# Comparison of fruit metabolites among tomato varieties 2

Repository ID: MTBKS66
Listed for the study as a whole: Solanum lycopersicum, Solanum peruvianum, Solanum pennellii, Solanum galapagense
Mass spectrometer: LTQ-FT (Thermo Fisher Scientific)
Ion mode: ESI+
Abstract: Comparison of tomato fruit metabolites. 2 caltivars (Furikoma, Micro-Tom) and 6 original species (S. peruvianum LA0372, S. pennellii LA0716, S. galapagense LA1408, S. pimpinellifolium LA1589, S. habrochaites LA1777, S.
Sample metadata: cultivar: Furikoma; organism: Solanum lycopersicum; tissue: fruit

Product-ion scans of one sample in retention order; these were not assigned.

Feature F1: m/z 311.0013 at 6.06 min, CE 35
176.0761 = 3,
177.0026 = 3,
178.1261 = 4,
181.1575 = 3,
202.1562 = 5,
203.0458 = 8,
203.9982 = 8,
205.0084 = 16,
209.1623 = 5,
210.1324 = 6,
211.0502 = 3,
212.1036 = 3,
219.1597 = 2,
244.2150 = 3,
245.1089 = 31,
246.1824 = 14,
247.0495 = 64,
248.1273 = 11,
268.0101 = 14,
268.9821 = 45,
282.2570 = 18,
282.9915 = 100

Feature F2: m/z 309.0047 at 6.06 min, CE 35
175.0338 = 4,
176.1233 = 6,
181.1346 = 3,
202.0186 = 11,
203.0873 = 24,
209.1250 = 8,
210.2253 = 9,
217.0240 = 1,
224.0847 = 1,
238.0639 = 1,
239.0219 = 2,
243.9911 = 10,
245.0483 = 92,
246.1722 = 12,
266.0569 = 12,
267.0356 = 29,
268.0647 = 1,
280.2013 = 16,
281.0282 = 100

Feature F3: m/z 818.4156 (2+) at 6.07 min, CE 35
442.1010 = 7,
472.3202 = 9,
571.4044 = 7,
666.0253 = 18,
680.0046 = 53,
688.1405 = 8,
722.6151 = 18,
736.5128 = 69,
744.2927 = 10,
744.9296 = 6,
777.7582 = 40,
778.4551 = 22,
786.5997 = 100,
800.7304 = 10,
801.3614 = 6,
994.5568 = 9,
1065.4731 = 19,
1066.5223 = 8,
1164.5479 = 48,
1165.6069 = 18,
1221.5273 = 14,
1358.5387 = 7

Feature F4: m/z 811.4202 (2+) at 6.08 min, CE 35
666.1882 = 12,
667.0801 = 3,
680.1905 = 39,
680.9836 = 11,
722.7385 = 10,
723.4164 = 3,
727.8835 = 3,
728.6143 = 3,
736.8824 = 100,
737.8234 = 3,
788.5163 = 17,
793.2858 = 4,
793.9974 = 6,
994.4335 = 3,
995.4577 = 3,
1065.4462 = 3,
1066.4431 = 5,
1164.4531 = 7,
1165.5146 = 16,
1166.5436 = 5,
1221.4976 = 3,
1222.5415 = 5

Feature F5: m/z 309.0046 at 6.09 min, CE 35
175.0296 = 4,
175.9686 = 6,
181.1042 = 4,
201.9471 = 12,
203.0096 = 21,
208.2297 = 1,
209.1124 = 10,
210.1410 = 11,
217.0768 = 2,
224.0253 = 2,
239.0284 = 2,
241.0160 = 1,
244.0953 = 8,
245.0623 = 97,
246.0697 = 13,
265.9197 = 14,
266.9162 = 36,
267.9109 = 1,
280.1396 = 9,
281.0158 = 100,
282.0825 = 2

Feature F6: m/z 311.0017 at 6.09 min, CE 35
174.9111 = 2,
177.0050 = 3,
178.0256 = 3,
202.0185 = 5,
202.9827 = 8,
203.9838 = 6,
205.0431 = 13,
209.1662 = 6,
210.1086 = 6,
211.1767 = 3,
212.0775 = 3,
226.0090 = 2,
241.0535 = 3,
244.1533 = 3,
245.0462 = 29,
246.1810 = 11,
247.0992 = 62,
248.1414 = 7,
267.9362 = 13,
268.9506 = 41,
282.2288 = 19,
282.9595 = 100

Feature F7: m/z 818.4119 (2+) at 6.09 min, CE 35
442.0217 = 6,
472.2235 = 5,
571.2691 = 6,
642.4185 = 5,
665.9897 = 18,
680.0420 = 57,
688.0438 = 6,
722.5950 = 13,
736.4753 = 72,
744.2438 = 10,
777.9781 = 52,
786.5858 = 100,
801.1296 = 15,
808.4090 = 5,
994.4939 = 10,
1065.4180 = 16,
1066.4495 = 6,
1164.5334 = 39,
1165.6458 = 16,
1221.4645 = 17,
1222.5759 = 9,
1358.6086 = 7

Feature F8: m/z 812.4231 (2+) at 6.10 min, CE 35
666.6360 = 7,
667.5267 = 8,
680.5375 = 32,
681.3047 = 25,
681.9186 = 5,
723.2815 = 9,
724.0399 = 8,
728.7217 = 3,
736.7905 = 26,
737.8207 = 100,
789.2926 = 16,
789.9311 = 5,
794.6272 = 11,
802.7770 = 3,
1066.4065 = 3,
1067.5156 = 4,
1165.5691 = 7,
1166.5273 = 10,
1167.5862 = 9,
1222.5657 = 3,
1223.4736 = 4,
1224.4968 = 5

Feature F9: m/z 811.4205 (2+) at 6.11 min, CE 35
308.3016 = 3,
666.3195 = 14,
680.1879 = 47,
680.9711 = 19,
722.7819 = 10,
723.5154 = 5,
728.0517 = 5,
736.7659 = 100,
737.4498 = 37,
788.4717 = 20,
793.2681 = 6,
793.8711 = 8,
794.5591 = 4,
802.1110 = 6,
1065.4486 = 3,
1066.4379 = 6,
1067.5229 = 3,
1164.5394 = 7,
1165.5422 = 19,
1166.5112 = 6,
1221.4922 = 3,
1222.4971 = 8

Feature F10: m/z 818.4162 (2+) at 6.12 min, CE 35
472.2946 = 8,
571.3168 = 9,
665.9734 = 22,
679.7579 = 38,
680.3926 = 21,
722.3804 = 9,
723.1097 = 8,
736.2409 = 46,
736.9715 = 33,
744.4590 = 16,
778.0917 = 48,
786.6464 = 100,
787.4514 = 12,
801.0890 = 16,
994.4760 = 11,
1065.3857 = 19,
1066.5436 = 14,
1164.4797 = 41,
1165.5364 = 17,
1221.4890 = 18,
1222.6710 = 9,
1359.7064 = 7

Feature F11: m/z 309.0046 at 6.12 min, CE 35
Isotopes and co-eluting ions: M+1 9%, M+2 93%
175.0327 = 3,
176.0517 = 5,
180.0640 = 1,
181.0664 = 3,
188.0698 = 1,
202.0383 = 11,
203.0844 = 23,
209.1293 = 7,
210.1825 = 8,
216.9744 = 2,
223.9889 = 2,
238.0157 = 3,
239.0340 = 2,
244.0273 = 11,
245.0224 = 87,
246.1702 = 12,
265.9116 = 11,
266.9317 = 39,
267.9997 = 1,
280.0724 = 10,
281.0075 = 100,
282.0719 = 6

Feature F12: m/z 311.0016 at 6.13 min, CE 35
177.1898 = 3,
178.0907 = 4,
181.1472 = 3,
202.0386 = 3,
202.9811 = 7,
204.1818 = 8,
205.1079 = 12,
208.9625 = 6,
210.1550 = 8,
211.2131 = 2,
212.1826 = 4,
226.0035 = 3,
240.9899 = 2,
243.9482 = 5,
245.0013 = 28,
246.0981 = 11,
247.0204 = 67,
248.1537 = 6,
267.9668 = 14,
268.9951 = 44,
282.1279 = 14,
283.0120 = 100

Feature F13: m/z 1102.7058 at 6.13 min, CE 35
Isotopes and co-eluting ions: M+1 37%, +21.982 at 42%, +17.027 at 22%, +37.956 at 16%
339.3338 = 5,
485.2953 = 15,
486.3517 = 18,
504.1542 = 4,
515.2346 = 4,
537.2881 = 4,
607.2872 = 10,
608.4277 = 14,
647.3219 = 13,
648.3889 = 23,
665.2010 = 52,
666.2957 = 100,
745.3133 = 3,
834.4175 = 4,
874.4995 = 4,
892.5468 = 9,
893.3351 = 6,
971.4027 = 8,
989.4871 = 4,
1043.9041 = 9,
1044.5372 = 21,
1084.4930 = 48

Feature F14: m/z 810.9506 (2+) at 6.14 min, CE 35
308.2756 = 3,
666.0121 = 15,
679.8011 = 33,
680.4864 = 26,
722.2742 = 6,
723.0820 = 8,
727.6039 = 6,
736.5150 = 100,
737.4598 = 8,
787.8118 = 9,
788.5640 = 13,
793.1440 = 8,
794.0089 = 5,
801.5551 = 3,
994.4416 = 4,
995.3942 = 2,
1065.4236 = 7,
1066.5093 = 5,
1164.5194 = 18,
1165.5891 = 10,
1221.4243 = 8,
1222.4210 = 4

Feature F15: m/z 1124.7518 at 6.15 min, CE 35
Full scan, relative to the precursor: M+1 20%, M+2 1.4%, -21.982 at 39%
496.1783 = 2,
497.5192 = 1,
655.0125 = 1,
657.6400 = 1,
857.7206 = 2,
882.5170 = 1,
912.5625 = 1,
952.6366 = 3,
977.3612 = 2,
981.5947 = 1,
994.5576 = 1,
995.7292 = 6,
996.7595 = 1,
1038.5198 = 3,
1065.5692 = 15,
1066.5916 = 100,
1067.6416 = 16,
1096.6575 = 3,
1106.5024 = 35,
1107.6969 = 4

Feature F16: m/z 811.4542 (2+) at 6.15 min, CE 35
666.4200 = 15,
680.2861 = 44,
680.9083 = 11,
723.0086 = 15,
727.7997 = 3,
728.5681 = 4,
736.8374 = 100,
737.5323 = 25,
788.4976 = 24,
793.3624 = 6,
794.0197 = 8,
802.2446 = 4,
995.5493 = 4,
1065.4805 = 4,
1066.4585 = 6,
1067.4873 = 2,
1164.4553 = 7,
1165.4843 = 16,
1166.4670 = 7,
1221.3961 = 4,
1222.5776 = 8,
1223.5852 = 3

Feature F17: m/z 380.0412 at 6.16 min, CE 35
311.9547 = 100

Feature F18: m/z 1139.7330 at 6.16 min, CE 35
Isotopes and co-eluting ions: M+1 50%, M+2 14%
868.5835 = 1,
872.5671 = 1,
879.2474 = 2,
914.5458 = 2,
927.3939 = 2,
1010.4331 = 6,
1053.8193 = 1,
1077.7717 = 2,
1081.5660 = 100,
1082.5984 = 15,
1111.5012 = 6,
1112.4366 = 1,
1121.5782 = 47,
1122.5031 = 6

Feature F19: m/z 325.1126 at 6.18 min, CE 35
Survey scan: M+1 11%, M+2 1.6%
97.0439 = 1,
127.1424 = 9,
145.0313 = 10,
163.0067 = 15,
192.8069 = 2,
199.1037 = 2,
211.1038 = 1,
216.9471 = 3,
223.0265 = 5,
229.0725 = 2,
241.0524 = 1,
247.0693 = 4,
253.0361 = 9,
258.0305 = 3,
258.9839 = 14,
270.9964 = 30,
288.1765 = 14,
288.8757 = 100,
307.0422 = 8

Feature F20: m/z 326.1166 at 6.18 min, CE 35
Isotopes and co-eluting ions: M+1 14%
127.1519 = 4,
128.0910 = 2,
145.0519 = 4,
146.0535 = 4,
162.9498 = 9,
164.0802 = 6,
212.0667 = 2,
218.0300 = 2,
224.1497 = 2,
229.9540 = 2,
248.1107 = 3,
254.1476 = 9,
260.2798 = 4,
269.3011 = 2,
272.1202 = 29,
282.0966 = 7,
288.0221 = 1,
289.8206 = 100,
308.1343 = 7

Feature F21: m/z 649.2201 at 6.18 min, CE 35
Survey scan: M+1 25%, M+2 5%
193.2068 = 1,
205.2250 = 1,
217.0468 = 1,
223.0072 = 4,
235.0755 = 4,
241.0901 = 5,
247.0845 = 2,
252.8662 = 6,
261.0947 = 3,
270.9937 = 10,
289.2614 = 7,
325.0463 = 100,
413.1568 = 1,
420.8258 = 3,
486.3712 = 3,
486.9773 = 12,
632.0853 = 3

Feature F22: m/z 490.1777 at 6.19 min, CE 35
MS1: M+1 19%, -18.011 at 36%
148.0549 = 100,
309.8244 = 3,
325.0179 = 2,
471.9518 = 2

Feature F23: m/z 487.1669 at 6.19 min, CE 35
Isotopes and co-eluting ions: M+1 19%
145.0897 = 2,
163.0377 = 2,
216.8587 = 1,
223.0203 = 5,
239.9874 = 1,
252.9467 = 3,
258.8738 = 2,
271.0226 = 5,
288.2622 = 6,
288.9832 = 19,
302.2554 = 1,
307.1667 = 1,
325.0195 = 100,
375.0294 = 1,
383.2300 = 1,
431.1608 = 3,
451.0507 = 3,
458.7508 = 1

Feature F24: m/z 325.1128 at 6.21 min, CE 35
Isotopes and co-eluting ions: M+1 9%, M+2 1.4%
127.0653 = 10,
145.0305 = 10,
162.9777 = 16,
192.8656 = 1,
199.0502 = 3,
211.0933 = 2,
216.9806 = 3,
222.9439 = 4,
229.1510 = 2,
241.1754 = 2,
247.0671 = 4,
253.0854 = 12,
258.0391 = 2,
258.8984 = 18,
271.0840 = 37,
288.3251 = 28,
288.9468 = 100,
307.0450 = 10

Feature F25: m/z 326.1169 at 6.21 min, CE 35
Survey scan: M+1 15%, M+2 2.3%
127.1176 = 2,
128.1671 = 5,
130.0565 = 1,
145.1344 = 6,
146.0296 = 4,
162.9209 = 12,
163.9981 = 6,
200.0118 = 2,
212.1748 = 2,
217.9026 = 3,
223.9896 = 5,
230.1073 = 3,
248.1281 = 4,
253.9684 = 12,
269.2517 = 3,
271.9904 = 33,
282.0764 = 17,
290.0684 = 100,
307.2583 = 1,
307.9239 = 5

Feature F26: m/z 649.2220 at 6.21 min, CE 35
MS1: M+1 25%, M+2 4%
211.2561 = 3,
217.2201 = 1,
223.0100 = 12,
235.0094 = 2,
241.3053 = 3,
253.0609 = 3,
259.1202 = 5,
271.2056 = 14,
288.2113 = 5,
288.9051 = 22,
307.1858 = 4,
324.3911 = 5,
325.0474 = 100,
451.2881 = 1,
485.2208 = 2,
486.5278 = 20

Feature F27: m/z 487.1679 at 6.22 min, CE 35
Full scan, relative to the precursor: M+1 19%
144.9909 = 2,
162.9575 = 7,
167.9898 = 1,
192.9213 = 2,
223.1891 = 1,
228.9652 = 1,
241.0012 = 2,
247.1698 = 3,
258.9461 = 8,
271.0005 = 14,
278.9311 = 2,
288.8595 = 39,
306.8651 = 3,
324.9997 = 100,
352.9904 = 2,
450.3145 = 1,
451.1790 = 5,
468.2138 = 1

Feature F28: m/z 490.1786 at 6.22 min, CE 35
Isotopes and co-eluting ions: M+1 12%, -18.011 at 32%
148.0525 = 100,
310.2512 = 2,
472.0052 = 2

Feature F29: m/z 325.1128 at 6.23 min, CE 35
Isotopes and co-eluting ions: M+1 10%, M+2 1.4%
127.1378 = 8,
145.0059 = 13,
161.8875 = 1,
163.0022 = 16,
199.0908 = 2,
205.1202 = 1,
210.9219 = 1,
217.0834 = 2,
222.9095 = 5,
229.1067 = 2,
235.1341 = 1,
240.9823 = 1,
247.1143 = 5,
252.9945 = 13,
257.8217 = 2,
258.9247 = 19,
271.0560 = 35,
288.3167 = 34,
289.0142 = 100,
307.0150 = 10

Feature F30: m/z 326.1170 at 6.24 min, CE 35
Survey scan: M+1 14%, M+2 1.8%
126.9962 = 6,
144.8734 = 4,
146.0389 = 6,
147.1721 = 2,
162.9216 = 8,
163.8980 = 7,
192.1575 = 1,
200.0445 = 1,
218.1801 = 3,
224.0702 = 3,
230.2690 = 2,
240.9474 = 3,
242.0085 = 2,
246.9720 = 3,
248.1756 = 3,
253.8019 = 8,
260.0541 = 16,
270.2885 = 6,
272.0525 = 22,
282.1030 = 17,
290.0085 = 100,
307.9995 = 6

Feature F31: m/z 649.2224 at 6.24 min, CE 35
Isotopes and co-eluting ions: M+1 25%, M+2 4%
223.1293 = 2,
235.2537 = 4,
241.1042 = 3,
243.1932 = 2,
253.0487 = 3,
271.1807 = 7,
288.1326 = 7,
288.9753 = 25,
306.9594 = 2,
324.9594 = 100,
486.5840 = 12,
629.9726 = 1

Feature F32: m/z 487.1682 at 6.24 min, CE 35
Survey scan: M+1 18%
144.9900 = 2,
162.9511 = 5,
165.1430 = 3,
186.0478 = 1,
207.1493 = 2,
216.9799 = 2,
223.0838 = 8,
229.1660 = 1,
236.1129 = 2,
241.2902 = 1,
253.2635 = 3,
271.0336 = 4,
288.8669 = 26,
293.0759 = 2,
307.1485 = 3,
324.9407 = 100,
375.0625 = 2,
426.5031 = 2,
459.3902 = 1

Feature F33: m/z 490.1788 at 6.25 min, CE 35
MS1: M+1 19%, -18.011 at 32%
148.0736 = 100,
309.7474 = 3,
324.9429 = 2,
471.7875 = 2

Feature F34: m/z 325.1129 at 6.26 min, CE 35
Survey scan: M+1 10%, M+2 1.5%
127.1494 = 7,
145.0515 = 9,
163.0449 = 14,
193.1053 = 1,
199.1018 = 2,
210.9484 = 2,
216.9821 = 3,
222.9900 = 4,
229.0906 = 2,
247.1521 = 4,
253.1491 = 8,
258.1383 = 3,
258.9641 = 12,
268.2813 = 1,
271.0220 = 31,
288.1939 = 16,
288.8605 = 100,
307.0740 = 7

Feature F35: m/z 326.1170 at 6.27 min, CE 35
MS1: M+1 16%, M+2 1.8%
99.0285 = 1,
128.0530 = 3,
145.1771 = 2,
146.1400 = 9,
162.8912 = 7,
163.9668 = 6,
193.8270 = 1,
200.1198 = 3,
211.1009 = 1,
218.1023 = 2,
223.9672 = 6,
230.2025 = 2,
248.1160 = 2,
254.0470 = 8,
260.0959 = 8,
269.2550 = 4,
272.0975 = 29,
282.1205 = 12,
283.2732 = 2,
289.1020 = 12,
289.9274 = 100,
308.0176 = 8

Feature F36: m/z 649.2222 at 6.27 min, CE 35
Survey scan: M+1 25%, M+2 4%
199.0560 = 2,
217.2008 = 2,
223.0657 = 2,
229.2836 = 1,
235.1364 = 2,
271.0439 = 12,
279.0130 = 1,
288.9091 = 16,
307.2784 = 3,
324.9779 = 100,
420.6754 = 1,
486.2374 = 11,
486.8859 = 25,
504.5514 = 2,
630.2499 = 2

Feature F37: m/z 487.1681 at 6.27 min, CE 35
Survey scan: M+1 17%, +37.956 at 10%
144.9922 = 5,
162.9256 = 2,
198.9102 = 2,
246.9137 = 2,
252.9726 = 5,
259.2632 = 1,
271.2410 = 8,
288.7377 = 20,
306.8280 = 3,
324.9477 = 100,
357.1851 = 2,
441.3199 = 3,
450.7586 = 5,
468.9448 = 3

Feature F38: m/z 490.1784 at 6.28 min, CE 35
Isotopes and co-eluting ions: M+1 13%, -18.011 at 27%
148.0844 = 100,
310.0121 = 2,
325.0565 = 1,
471.3769 = 1,
472.1277 = 1

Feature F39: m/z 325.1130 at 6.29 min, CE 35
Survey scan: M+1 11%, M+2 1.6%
97.1323 = 1,
127.1139 = 8,
145.0740 = 10,
163.0055 = 17,
199.0983 = 2,
211.0904 = 1,
216.9984 = 3,
223.0511 = 4,
229.1125 = 3,
240.7624 = 1,
247.0878 = 4,
253.0015 = 12,
257.7211 = 1,
258.7905 = 16,
268.1414 = 2,
270.9683 = 30,
288.3269 = 25,
288.9473 = 100,
307.0173 = 9

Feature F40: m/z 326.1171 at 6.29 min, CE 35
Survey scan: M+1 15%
127.0584 = 5,
128.0829 = 1,
145.0643 = 3,
146.0432 = 7,
162.9103 = 7,
163.8338 = 7,
199.0661 = 2,
200.2321 = 1,
215.0653 = 1,
230.1820 = 1,
247.1825 = 2,
247.9642 = 2,
254.0762 = 8,
268.1640 = 2,
269.2348 = 4,
270.2662 = 5,
272.0081 = 37,
279.7500 = 2,
282.0807 = 15,
288.6971 = 6,
289.9391 = 100,
307.9721 = 12

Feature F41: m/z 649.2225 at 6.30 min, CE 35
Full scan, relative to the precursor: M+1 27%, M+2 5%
215.2249 = 3,
223.1416 = 2,
229.1165 = 2,
252.9761 = 2,
271.1219 = 3,
288.3029 = 5,
288.9521 = 17,
324.9217 = 100,
486.7838 = 17,
621.3281 = 2,
630.1037 = 4

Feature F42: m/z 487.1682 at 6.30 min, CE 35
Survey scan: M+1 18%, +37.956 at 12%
145.1882 = 4,
162.8121 = 11,
188.9302 = 2,
216.9175 = 2,
223.0815 = 6,
227.0715 = 1,
247.3033 = 2,
258.2929 = 3,
259.1875 = 4,
271.0295 = 12,
288.9416 = 36,
307.2560 = 2,
325.1264 = 100,
357.0603 = 3,
396.8511 = 2,
450.5144 = 1,
459.1891 = 1,
468.9837 = 5,
470.1773 = 2

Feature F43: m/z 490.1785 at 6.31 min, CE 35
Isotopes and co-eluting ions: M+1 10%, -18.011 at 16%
148.1028 = 100,
310.1964 = 1,
472.1561 = 3

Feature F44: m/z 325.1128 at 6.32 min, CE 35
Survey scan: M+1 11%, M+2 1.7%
127.1190 = 6,
145.0797 = 8,
163.1135 = 11,
192.8372 = 1,
199.1484 = 2,
216.9586 = 3,
222.9099 = 4,
229.1041 = 2,
241.0775 = 1,
247.0814 = 4,
253.1548 = 9,
258.0650 = 2,
258.8572 = 12,
268.0973 = 1,
270.9731 = 27,
288.8318 = 100,
306.9405 = 7

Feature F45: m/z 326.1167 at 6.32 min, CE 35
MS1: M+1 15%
126.9317 = 1,
128.1524 = 3,
130.1490 = 1,
145.1233 = 4,
146.1347 = 4,
163.0625 = 2,
163.9522 = 3,
200.1302 = 1,
205.1257 = 1,
215.8251 = 2,
223.9676 = 6,
236.1762 = 2,
247.7205 = 3,
254.1034 = 8,
260.2988 = 5,
269.1277 = 5,
270.3109 = 4,
271.9694 = 28,
282.0997 = 21,
289.7808 = 100,
308.2072 = 6

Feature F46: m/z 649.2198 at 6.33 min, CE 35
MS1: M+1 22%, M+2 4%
252.9206 = 3,
263.1441 = 11,
270.9699 = 32,
288.8200 = 2,
325.0732 = 100,
409.3562 = 14,
451.1362 = 6,
484.0370 = 11,
486.8652 = 35,
487.8603 = 4,
593.3668 = 5,
609.2761 = 11,
616.5872 = 14

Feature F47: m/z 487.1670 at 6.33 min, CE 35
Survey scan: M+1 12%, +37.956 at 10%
145.1014 = 2,
163.2029 = 5,
165.1314 = 2,
223.1051 = 2,
243.1883 = 1,
253.2681 = 8,
271.2545 = 2,
287.9447 = 3,
288.9196 = 31,
307.0226 = 4,
323.0439 = 2,
324.9101 = 100,
361.2857 = 2,
416.2276 = 2,
431.0389 = 2,
451.2484 = 7,
469.1203 = 18,
469.7718 = 2

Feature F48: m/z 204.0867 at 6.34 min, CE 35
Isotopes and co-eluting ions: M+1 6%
84.0533 = 3,
96.0714 = 19,
97.0996 = 3,
114.0642 = 59,
126.0760 = 36,
133.0529 = 1,
138.0516 = 25,
144.0361 = 6,
145.1002 = 2,
150.1246 = 7,
156.1549 = 17,
158.0862 = 5,
159.2006 = 1,
168.0736 = 100,
172.0580 = 2,
173.1712 = 2,
186.0362 = 60

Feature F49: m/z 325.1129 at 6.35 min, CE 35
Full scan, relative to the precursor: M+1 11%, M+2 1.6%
97.0676 = 1,
127.1217 = 7,
145.0905 = 7,
162.9941 = 16,
193.0292 = 1,
199.0206 = 2,
211.0502 = 1,
216.8925 = 3,
223.0458 = 4,
229.0869 = 2,
235.0327 = 1,
241.1261 = 2,
247.0736 = 4,
253.0011 = 10,
258.2262 = 7,
258.9460 = 11,
268.1884 = 2,
271.0388 = 29,
288.1762 = 18,
288.8559 = 100,
307.0756 = 7

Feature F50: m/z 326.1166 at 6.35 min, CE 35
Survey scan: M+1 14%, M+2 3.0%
96.9713 = 2,
144.9549 = 4,
145.9142 = 5,
162.9079 = 11,
164.0227 = 10,
200.0768 = 2,
224.0129 = 3,
226.0364 = 2,
230.1735 = 2,
235.9601 = 2,
241.8859 = 2,
246.9771 = 2,
248.1949 = 3,
254.1391 = 10,
258.7452 = 3,
260.2664 = 4,
268.2104 = 2,
272.0120 = 32,
282.0985 = 14,
289.3101 = 22,
289.9992 = 100,
308.0683 = 8

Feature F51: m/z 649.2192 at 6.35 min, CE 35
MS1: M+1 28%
258.9206 = 29,
288.3011 = 79,
289.3334 = 70,
307.0145 = 67,
325.0072 = 100,
384.9673 = 63,
468.1979 = 46,
487.3152 = 36,
538.2444 = 17

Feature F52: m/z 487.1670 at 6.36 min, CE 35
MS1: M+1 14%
163.0038 = 4,
170.1628 = 2,
204.2576 = 2,
223.1896 = 8,
226.8699 = 5,
240.9743 = 7,
253.1769 = 3,
258.7223 = 4,
271.0894 = 24,
288.8763 = 38,
293.1238 = 3,
306.8084 = 2,
309.8654 = 3,
311.1810 = 2,
324.8668 = 100,
357.0781 = 7,
397.1295 = 3,
427.7364 = 9,
428.3694 = 2,
431.0467 = 3,
468.9476 = 37,
469.8192 = 6

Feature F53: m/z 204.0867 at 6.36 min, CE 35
114.0533 = 60,
126.1037 = 39,
127.0551 = 2,
138.1261 = 23,
144.1629 = 7,
145.1212 = 2,
150.0937 = 7,
156.1556 = 20,
162.1696 = 2,
168.0358 = 100,
172.1920 = 3,
173.1803 = 2,
186.0566 = 61

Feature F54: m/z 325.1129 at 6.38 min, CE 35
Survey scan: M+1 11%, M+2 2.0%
127.0889 = 6,
145.0408 = 7,
162.9943 = 14,
192.8256 = 1,
199.1584 = 1,
216.9503 = 2,
223.1998 = 2,
229.1556 = 1,
241.0150 = 1,
247.1517 = 4,
253.0425 = 8,
258.2057 = 3,
258.9718 = 12,
268.1624 = 3,
271.0195 = 26,
288.7840 = 100,
307.0567 = 6

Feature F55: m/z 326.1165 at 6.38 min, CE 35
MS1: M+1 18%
126.9890 = 7,
145.1018 = 4,
145.9955 = 2,
162.0985 = 2,
163.0139 = 10,
164.1186 = 8,
200.2286 = 2,
217.8237 = 5,
223.9065 = 2,
241.9688 = 1,
248.1774 = 2,
254.1207 = 8,
258.8642 = 2,
259.8608 = 17,
270.2116 = 8,
271.9579 = 28,
281.0001 = 1,
282.1240 = 12,
283.1535 = 1,
289.2893 = 20,
290.0177 = 100,
308.0921 = 9

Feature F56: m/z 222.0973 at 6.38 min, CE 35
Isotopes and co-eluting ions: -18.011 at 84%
137.1271 = 1,
152.0959 = 64,
153.0197 = 4,
156.1960 = 2,
160.1008 = 1,
162.1275 = 3,
163.1590 = 1,
172.9485 = 26,
177.0231 = 3,
178.1481 = 8,
180.9226 = 3,
186.0609 = 27,
188.1708 = 1,
191.0807 = 3,
192.9768 = 2,
193.9290 = 9,
195.2063 = 7,
204.1367 = 100,
204.9744 = 4,
206.8863 = 2,
213.1542 = 64,
213.8321 = 1

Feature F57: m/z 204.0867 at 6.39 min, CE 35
68.0790 = 2,
84.0711 = 3,
114.0466 = 60,
126.0624 = 35,
127.1447 = 2,
133.0856 = 2,
138.0692 = 27,
144.1185 = 7,
145.1417 = 1,
150.0946 = 7,
156.0744 = 20,
158.1879 = 5,
162.1531 = 1,
168.0077 = 100,
172.2047 = 4,
173.1579 = 3,
186.1481 = 60

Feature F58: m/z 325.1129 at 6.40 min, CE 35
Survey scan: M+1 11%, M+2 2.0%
97.0318 = 1,
127.1416 = 7,
145.0674 = 9,
163.0090 = 14,
199.0882 = 2,
216.9279 = 2,
223.2182 = 2,
229.1087 = 2,
240.9692 = 1,
247.0983 = 3,
252.9482 = 9,
257.7863 = 1,
258.9453 = 16,
268.2245 = 6,
269.3256 = 2,
271.0178 = 28,
288.8342 = 100,
307.0690 = 6

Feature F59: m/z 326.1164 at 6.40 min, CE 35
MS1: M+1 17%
127.1215 = 4,
128.0444 = 4,
145.1691 = 2,
146.1758 = 3,
163.0036 = 8,
164.0342 = 8,
212.1455 = 2,
218.0683 = 3,
241.9792 = 2,
254.0480 = 10,
258.8110 = 3,
259.8706 = 13,
268.2216 = 2,
269.1621 = 7,
270.1512 = 14,
271.9794 = 29,
282.0611 = 19,
289.2795 = 27,
289.9580 = 100,
296.3013 = 2,
307.2039 = 2,
307.8429 = 8

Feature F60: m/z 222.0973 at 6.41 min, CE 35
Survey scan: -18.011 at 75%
88.0525 = 3,
110.9658 = 1,
120.1523 = 3,
126.9427 = 2,
136.9151 = 24,
152.0688 = 100,
157.9074 = 7,
162.8711 = 4,
167.1138 = 3,
172.0259 = 2,
176.1843 = 11,
180.2344 = 2,
186.0452 = 8,
186.8644 = 3,
192.1590 = 9,
194.1496 = 8,
194.8158 = 5,
204.0972 = 84,
213.1209 = 37
